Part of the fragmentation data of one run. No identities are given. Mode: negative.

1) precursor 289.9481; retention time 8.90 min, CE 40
61.9884 55
82.9615 5
197.9064 4
201.0716 34
202.0788 100
203.0874 99
266.7117 5

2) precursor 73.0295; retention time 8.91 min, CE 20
55.3049 59
57.9936 100
58.1398 57

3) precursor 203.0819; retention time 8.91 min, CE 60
63.9199 13
201.0714 100

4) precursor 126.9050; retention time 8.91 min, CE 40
59.0138 3
61.9884 13
126.9051 100

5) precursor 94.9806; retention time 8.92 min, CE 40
68.0145 6
76.9702 100
94.9807 79

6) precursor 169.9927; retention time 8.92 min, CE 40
56.1479 95
86.0839 100
122.2364 97

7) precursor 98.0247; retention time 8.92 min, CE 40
65.6277 5
68.5125 5
80.0923 6
92.6995 6
98.0248 100

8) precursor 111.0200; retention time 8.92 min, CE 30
61.7283 16
61.9885 41
97.2208 15
111.0203 100

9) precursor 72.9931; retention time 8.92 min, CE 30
62.3855 33
64.1403 34
72.9933 100

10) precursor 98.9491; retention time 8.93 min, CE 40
54.5160 3
57.7961 3
59.0138 19
98.9491 100

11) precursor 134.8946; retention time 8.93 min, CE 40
66.0098 85
83.0354 5
92.0257 16
93.0207 44
99.9261 5
108.0319 43
120.8833 4
134.8946 100

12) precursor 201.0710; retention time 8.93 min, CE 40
53.9029 10
59.0139 63
117.8797 10
201.0718 100

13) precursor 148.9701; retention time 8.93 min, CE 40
61.9883 85
63.9927 100
106.0299 13
134.0239 20

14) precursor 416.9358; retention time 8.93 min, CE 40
61.9885 18
146.9658 9
201.0721 31
202.0788 100
203.0873 81
216.9143 3
237.0715 3
330.7810 4

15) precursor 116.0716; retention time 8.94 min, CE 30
99.9260 45
116.0718 100

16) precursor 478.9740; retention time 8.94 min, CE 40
61.9884 5
201.0709 33
202.0557 7
202.0788 96
202.1023 6
203.0866 100
311.0569 3
315.3636 4
413.2151 4
469.4668 4
478.9782 5

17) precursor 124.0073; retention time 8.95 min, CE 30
79.9575 33
124.0073 100

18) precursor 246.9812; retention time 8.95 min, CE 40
54.9002 3
59.0138 43
141.0175 13
201.0723 34
202.0788 100
202.1029 7
202.9775 3
203.0872 90

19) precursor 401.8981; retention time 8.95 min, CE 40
61.9885 21
95.0739 3
128.9917 3
146.9659 18
182.7903 3
201.0712 32
202.0788 97
203.0870 100

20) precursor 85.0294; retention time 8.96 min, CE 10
57.9937 25
59.0828 15
85.0296 100

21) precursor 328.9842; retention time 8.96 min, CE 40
59.0139 21
61.9884 3
141.0172 10
162.9817 4
201.0716 39
202.0788 91
203.0870 100
246.9812 10

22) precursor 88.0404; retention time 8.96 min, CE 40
51.9668 6
88.0404 100

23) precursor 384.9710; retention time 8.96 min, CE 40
201.0719 37
202.0585 2
202.0788 99
202.9796 3
203.0516 4
203.0873 100

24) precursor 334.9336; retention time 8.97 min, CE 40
55.0376 3
61.9884 39
146.9663 22
201.0718 32
202.0788 100
203.0873 98
288.7483 3

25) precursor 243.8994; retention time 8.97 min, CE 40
61.9884 24
84.0417 3
197.9071 4
201.0718 24
202.0788 100
203.0867 99

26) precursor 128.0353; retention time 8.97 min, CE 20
54.7265 3
55.3431 2
104.6657 3
126.2576 3
128.0354 100

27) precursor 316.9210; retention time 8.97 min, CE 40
61.9884 15
116.9292 5
124.8844 3
139.8756 3
146.9660 7
184.2099 4
201.0720 33
202.0788 94
202.9766 4
203.0873 100
219.2259 4
309.8995 4

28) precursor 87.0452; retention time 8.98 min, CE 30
50.6641 25
87.0454 100

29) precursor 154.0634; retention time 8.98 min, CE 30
57.0596 55
63.9310 59
112.0524 72
154.0625 100

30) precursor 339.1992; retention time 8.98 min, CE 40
183.0123 35
201.0715 34
202.0788 100
203.0869 99
339.1995 67

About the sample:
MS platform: Thermo Orbitrap Exploris 120
Run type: pooled QC
Method: QC scan range m/z 70-1050
This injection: chromatography: HILIC; Atlantis Premier BEH Z-HILIC Column (2.1 × 100 mm, 1.7 μm); material: Colon
Project: Untargeted metabolomics of the colon tissues from TIGARf/f mice and TIGARf/fVil1-Cre mice
Repository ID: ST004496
